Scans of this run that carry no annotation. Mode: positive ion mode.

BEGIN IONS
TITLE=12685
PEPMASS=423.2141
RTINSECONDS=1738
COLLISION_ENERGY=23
52.8955 7
61.0523 8
136.9492 8
141.8758 8
158.0572 8
228.9676 9
423.2137 100
END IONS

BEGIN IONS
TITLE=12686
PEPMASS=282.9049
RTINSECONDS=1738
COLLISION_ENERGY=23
60.9261 55
73.9915 64
202.0890 100
228.9661 92
231.2790 53
END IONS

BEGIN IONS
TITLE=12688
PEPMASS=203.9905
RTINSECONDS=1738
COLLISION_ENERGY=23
51.0117 12
89.0413 15
99.0017 16
203.9906 100
END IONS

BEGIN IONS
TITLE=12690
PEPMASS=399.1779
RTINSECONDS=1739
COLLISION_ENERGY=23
51.0276 2
54.9500 2
63.0536 2
78.0937 2
89.1115 2
108.0251 2
193.0749 2
228.9606 3
344.0102 2
384.8430 2
399.1776 100
END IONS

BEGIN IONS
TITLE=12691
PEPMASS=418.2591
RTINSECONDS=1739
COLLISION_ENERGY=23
90.9700 44
132.8769 42
148.1533 37
189.9659 34
194.8068 37
220.2392 40
228.9665 100
233.0546 38
381.3002 36
END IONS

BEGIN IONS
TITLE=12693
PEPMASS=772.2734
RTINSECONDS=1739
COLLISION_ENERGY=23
80.9479 96
196.0073 57
202.0888 100
259.0964 58
366.9123 61
486.6725 58
735.1735 59
END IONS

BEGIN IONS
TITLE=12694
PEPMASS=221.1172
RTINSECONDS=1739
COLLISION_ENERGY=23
73.9168 6
85.0282 6
90.9766 26
129.1151 6
202.0658 12
212.0738 6
221.1172 100
END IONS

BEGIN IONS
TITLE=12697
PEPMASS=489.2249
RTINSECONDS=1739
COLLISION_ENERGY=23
67.9350 4
228.2193 5
401.9832 6
489.2241 100
END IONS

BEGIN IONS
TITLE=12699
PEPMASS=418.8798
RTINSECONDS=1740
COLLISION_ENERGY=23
202.0890 92
228.9734 100
343.3690 53
386.3477 42
END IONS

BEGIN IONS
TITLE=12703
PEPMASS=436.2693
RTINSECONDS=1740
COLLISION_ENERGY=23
58.9546 79
60.0518 91
94.9071 80
135.8500 70
181.0656 81
227.1525 74
228.9599 92
228.9723 100
351.0457 87
END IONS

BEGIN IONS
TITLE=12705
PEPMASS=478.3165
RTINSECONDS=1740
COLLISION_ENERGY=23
88.9785 100
159.0931 87
174.0529 85
228.9720 97
END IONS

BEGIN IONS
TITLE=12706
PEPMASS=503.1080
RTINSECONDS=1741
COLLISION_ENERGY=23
55.9682 23
139.8544 25
204.2030 25
245.1653 24
245.9865 30
256.1129 24
281.0505 26
285.9492 27
299.0621 100
415.0354 55
428.7123 25
434.5275 24
491.5546 32
END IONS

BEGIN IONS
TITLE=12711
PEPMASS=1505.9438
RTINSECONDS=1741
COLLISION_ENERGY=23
486.8782 95
610.9773 88
718.8042 100
805.6722 89
1174.7421 83
END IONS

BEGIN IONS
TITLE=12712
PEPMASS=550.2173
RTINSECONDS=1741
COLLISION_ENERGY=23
170.9314 53
202.0890 100
225.2749 63
308.9358 51
378.8810 59
415.6740 63
END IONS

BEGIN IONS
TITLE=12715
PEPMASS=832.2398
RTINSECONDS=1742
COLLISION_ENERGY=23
187.2324 10
221.0844 15
228.9678 16
239.0957 21
249.7292 9
281.0509 11
299.0620 29
355.0698 100
359.0302 9
415.0366 17
429.0881 19
439.6818 12
445.2746 11
503.1120 14
592.2548 11
603.1755 10
669.2931 9
712.4246 10
END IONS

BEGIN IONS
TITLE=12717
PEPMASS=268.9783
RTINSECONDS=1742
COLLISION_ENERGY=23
158.0800 55
169.0825 54
202.0657 87
202.0892 100
218.8049 51
253.9376 50
END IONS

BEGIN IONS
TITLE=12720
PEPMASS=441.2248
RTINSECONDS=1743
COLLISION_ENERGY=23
53.9302 3
162.1011 3
200.2531 3
441.2244 100
END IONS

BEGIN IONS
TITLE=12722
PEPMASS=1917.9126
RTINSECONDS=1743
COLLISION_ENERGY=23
198.9934 18
222.7747 20
222.8908 19
227.7069 18
228.9572 46
228.9727 100
351.0063 18
541.9821 18
711.9728 22
801.8595 18
928.6057 21
972.8501 19
1102.0077 20
END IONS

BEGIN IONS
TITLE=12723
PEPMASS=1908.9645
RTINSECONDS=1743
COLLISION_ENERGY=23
154.2538 75
183.2656 56
183.9049 67
202.0658 100
383.5954 61
720.1833 63
792.4811 65
END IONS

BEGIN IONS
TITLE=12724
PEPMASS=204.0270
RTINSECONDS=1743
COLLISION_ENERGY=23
56.9300 12
88.9785 11
137.1104 10
197.2009 10
204.0269 100
END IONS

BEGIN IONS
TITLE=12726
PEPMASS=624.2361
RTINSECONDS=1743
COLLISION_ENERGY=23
103.9521 52
107.9800 63
122.8317 53
144.8566 54
202.0890 93
228.9601 100
228.9727 97
316.8568 55
372.0463 56
407.7805 60
442.3657 61
512.6847 61
END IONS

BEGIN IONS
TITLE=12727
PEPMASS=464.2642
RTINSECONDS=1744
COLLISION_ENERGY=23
162.7957 74
228.9597 100
228.9716 84
256.0313 73
378.9925 77
386.3938 73
END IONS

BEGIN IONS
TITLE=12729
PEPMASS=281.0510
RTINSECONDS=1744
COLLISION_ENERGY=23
88.9779 46
228.9696 49
231.1470 50
281.0513 100
END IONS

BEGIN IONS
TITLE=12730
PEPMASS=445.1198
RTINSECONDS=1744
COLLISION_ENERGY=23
56.9411 90
88.9783 94
94.0266 70
99.0907 75
103.0806 85
110.0835 75
359.0287 100
369.9322 87
END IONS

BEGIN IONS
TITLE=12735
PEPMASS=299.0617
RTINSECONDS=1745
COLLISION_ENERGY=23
173.0898 46
202.0890 85
225.1269 100
END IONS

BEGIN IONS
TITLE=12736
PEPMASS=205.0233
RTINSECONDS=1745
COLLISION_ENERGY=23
98.0439 10
116.0936 10
203.2382 10
205.0233 100
END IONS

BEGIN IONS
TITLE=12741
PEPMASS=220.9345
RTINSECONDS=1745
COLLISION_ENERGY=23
56.0029 17
90.9766 100
202.0656 37
END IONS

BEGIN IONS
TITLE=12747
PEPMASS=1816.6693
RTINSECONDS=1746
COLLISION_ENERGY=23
150.3216 16
159.8549 16
202.0776 80
228.9617 100
261.1851 17
280.4136 19
287.5849 16
309.9948 17
326.2742 17
331.3839 17
398.3499 19
703.7813 19
715.7158 19
1243.5557 21
1548.8207 19
END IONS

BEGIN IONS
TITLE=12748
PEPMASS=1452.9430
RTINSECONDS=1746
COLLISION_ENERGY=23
202.0779 100
228.9718 17
265.7266 16
303.7180 15
476.1582 16
623.1362 17
632.8992 14
707.5643 19
969.8765 17
END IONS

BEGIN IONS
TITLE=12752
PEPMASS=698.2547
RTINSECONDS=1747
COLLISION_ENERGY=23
88.9782 18
137.9492 18
202.0778 100
213.0083 19
228.9617 30
228.9740 20
251.1120 18
322.3512 18
343.7437 22
353.3510 17
458.5226 22
END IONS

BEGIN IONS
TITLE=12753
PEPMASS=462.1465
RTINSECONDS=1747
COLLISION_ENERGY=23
97.0782 13
129.0322 13
202.0777 77
228.9691 100
246.7815 14
END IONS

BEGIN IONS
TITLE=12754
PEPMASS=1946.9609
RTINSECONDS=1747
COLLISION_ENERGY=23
172.9617 17
198.1078 17
198.4152 18
202.0779 100
203.0829 18
228.9656 26
281.6255 20
317.8144 21
324.0725 18
561.7632 18
624.4857 19
780.8129 18
1007.0018 21
END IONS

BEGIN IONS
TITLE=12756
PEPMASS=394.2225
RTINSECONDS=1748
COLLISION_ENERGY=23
164.8258 19
202.0783 100
208.8137 18
246.8009 17
END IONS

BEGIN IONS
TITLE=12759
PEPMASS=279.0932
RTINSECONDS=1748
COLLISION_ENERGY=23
85.9775 6
202.0781 35
228.9697 8
279.0933 100
END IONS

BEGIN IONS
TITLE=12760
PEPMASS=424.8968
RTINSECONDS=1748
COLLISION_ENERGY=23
136.0000 19
165.9926 21
199.9185 17
202.0777 100
203.0815 18
242.9770 16
269.2104 18
409.1364 19
END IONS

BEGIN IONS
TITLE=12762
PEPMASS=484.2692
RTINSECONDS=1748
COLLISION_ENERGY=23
185.8456 39
187.0156 42
228.9734 55
246.2077 45
263.7914 42
267.1752 44
484.2756 100
END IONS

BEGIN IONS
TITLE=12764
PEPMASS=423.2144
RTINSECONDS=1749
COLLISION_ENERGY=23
56.9674 7
124.8823 6
169.9014 6
225.1676 6
228.9680 13
229.8398 6
336.6879 6
372.6941 8
381.4012 7
423.2140 100
END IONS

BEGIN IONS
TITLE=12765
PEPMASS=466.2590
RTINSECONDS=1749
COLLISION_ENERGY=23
88.9781 75
90.9023 58
158.9683 61
200.1872 59
228.9678 100
273.3033 59
380.4315 58
END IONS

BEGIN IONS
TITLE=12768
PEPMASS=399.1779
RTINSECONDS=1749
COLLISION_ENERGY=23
124.1242 2
154.8582 3
192.1735 2
228.9614 3
298.0965 2
399.1778 100
END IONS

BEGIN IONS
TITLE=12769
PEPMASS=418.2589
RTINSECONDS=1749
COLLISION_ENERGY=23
61.9396 46
184.9192 46
202.0657 100
228.9686 75
270.2348 43
296.7135 44
396.1326 47
END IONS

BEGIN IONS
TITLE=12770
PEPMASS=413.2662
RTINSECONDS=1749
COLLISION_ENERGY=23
151.0254 13
202.0174 12
228.9682 24
240.0260 14
287.1476 12
413.2658 100
END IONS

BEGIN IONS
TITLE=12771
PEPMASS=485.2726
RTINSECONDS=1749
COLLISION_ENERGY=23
83.9670 86
211.2275 95
237.1102 100
292.8997 95
419.3527 98
END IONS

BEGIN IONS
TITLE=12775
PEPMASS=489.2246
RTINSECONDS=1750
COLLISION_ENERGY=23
84.9457 5
113.8737 6
125.9378 5
236.2770 6
309.8864 5
333.8003 5
489.2244 100
END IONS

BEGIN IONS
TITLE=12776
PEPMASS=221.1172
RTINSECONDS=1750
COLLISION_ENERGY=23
50.9853 5
90.9767 18
150.8337 5
173.0327 5
221.1170 100
END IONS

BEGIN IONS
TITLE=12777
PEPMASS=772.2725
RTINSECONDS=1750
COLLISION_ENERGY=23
228.9680 100
311.2562 46
331.1006 46
423.2144 45
479.7874 54
547.8171 46
573.0118 53
624.5177 53
END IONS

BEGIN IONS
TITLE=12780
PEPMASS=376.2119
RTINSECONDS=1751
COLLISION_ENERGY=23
58.1106 53
58.6449 44
72.5295 49
72.7076 56
95.6557 48
119.6132 45
202.0890 100
226.4878 60
228.9685 89
250.6600 51
288.7827 51
END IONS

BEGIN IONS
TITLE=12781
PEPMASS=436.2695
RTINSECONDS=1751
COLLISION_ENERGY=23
60.8985 73
69.9976 65
83.0560 68
172.1699 78
228.9605 100
228.9729 98
END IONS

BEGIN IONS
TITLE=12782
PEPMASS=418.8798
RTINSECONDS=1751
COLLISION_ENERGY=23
87.9451 79
101.1137 88
148.8879 70
153.1044 77
228.9641 100
268.2086 81
395.1471 90
408.6732 87
END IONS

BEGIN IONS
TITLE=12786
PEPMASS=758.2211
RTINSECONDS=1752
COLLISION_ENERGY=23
149.0452 10
158.9383 8
167.0554 14
202.0890 11
221.0847 17
239.0954 15
281.0513 33
295.1035 10
299.0616 100
341.0177 12
355.0706 62
355.0976 9
359.0280 41
369.1222 7
415.0371 40
429.0887 59
503.1072 62
758.2202 10
END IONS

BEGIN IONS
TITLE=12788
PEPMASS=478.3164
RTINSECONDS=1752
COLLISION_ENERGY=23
81.9136 12
105.9371 12
125.0767 12
142.1180 12
159.0179 13
228.9632 100
318.9192 13
334.7393 12
396.2179 12
441.9871 13
END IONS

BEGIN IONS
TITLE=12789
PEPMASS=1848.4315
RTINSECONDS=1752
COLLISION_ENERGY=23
172.0540 77
237.1697 85
295.6187 69
320.3013 100
408.5125 82
751.9564 86
809.6620 96
1097.9360 81
END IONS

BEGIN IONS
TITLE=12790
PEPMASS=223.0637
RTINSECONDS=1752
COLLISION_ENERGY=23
122.1642 15
202.0890 26
223.0637 100
END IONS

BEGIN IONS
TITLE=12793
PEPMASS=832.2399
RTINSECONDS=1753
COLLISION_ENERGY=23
170.8486 9
228.9666 25
255.0121 8
281.0533 10
299.0626 34
320.6656 9
355.0699 100
429.0900 17
494.0245 10
553.0455 10
653.3489 10
727.6815 10
END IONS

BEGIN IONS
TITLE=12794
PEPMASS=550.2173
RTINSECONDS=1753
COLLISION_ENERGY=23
68.0226 95
99.9476 94
207.1693 84
228.9685 100
246.1938 87
314.1886 98
470.2247 81
474.8628 84
END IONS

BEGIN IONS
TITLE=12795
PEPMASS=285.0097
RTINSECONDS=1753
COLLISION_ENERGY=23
159.0764 14
228.9659 100
258.9519 15
END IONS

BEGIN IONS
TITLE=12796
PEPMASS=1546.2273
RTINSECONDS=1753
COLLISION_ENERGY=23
162.3144 69
202.0887 100
285.9581 69
360.6735 63
413.5389 70
472.2199 57
486.7606 56
786.6199 75
823.4012 63
1028.6847 74
END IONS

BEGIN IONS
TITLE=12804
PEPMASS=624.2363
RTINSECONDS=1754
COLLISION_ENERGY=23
192.0282 76
228.9607 100
272.2761 72
596.7103 77
END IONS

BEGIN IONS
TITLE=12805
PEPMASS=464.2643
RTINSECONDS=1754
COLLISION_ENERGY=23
62.0171 51
87.0771 46
202.0891 100
206.8544 48
291.8776 47
457.2765 52
END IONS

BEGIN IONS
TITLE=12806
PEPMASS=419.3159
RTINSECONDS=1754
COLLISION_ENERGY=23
51.0467 39
88.9783 47
147.1181 31
187.1925 28
198.0410 31
202.0891 59
228.9578 96
228.9734 100
END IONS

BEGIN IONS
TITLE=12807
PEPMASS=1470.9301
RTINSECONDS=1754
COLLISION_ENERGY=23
202.0888 49
209.9234 22
228.9570 40
228.9721 100
384.4000 25
397.3553 21
414.9940 23
433.9248 22
520.4520 22
783.3192 21
797.4661 23
914.4018 23
1078.1917 28
END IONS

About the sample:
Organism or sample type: Homo sapiens
Acquired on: Thermo Orbitrap Exploris 240
Material: cultured fibroblast cells
Time: 72 hours post infection
Treatment: HCMV infection (TB40/E-GFP)
Strain: HFF-hTERT fibroblasts
Data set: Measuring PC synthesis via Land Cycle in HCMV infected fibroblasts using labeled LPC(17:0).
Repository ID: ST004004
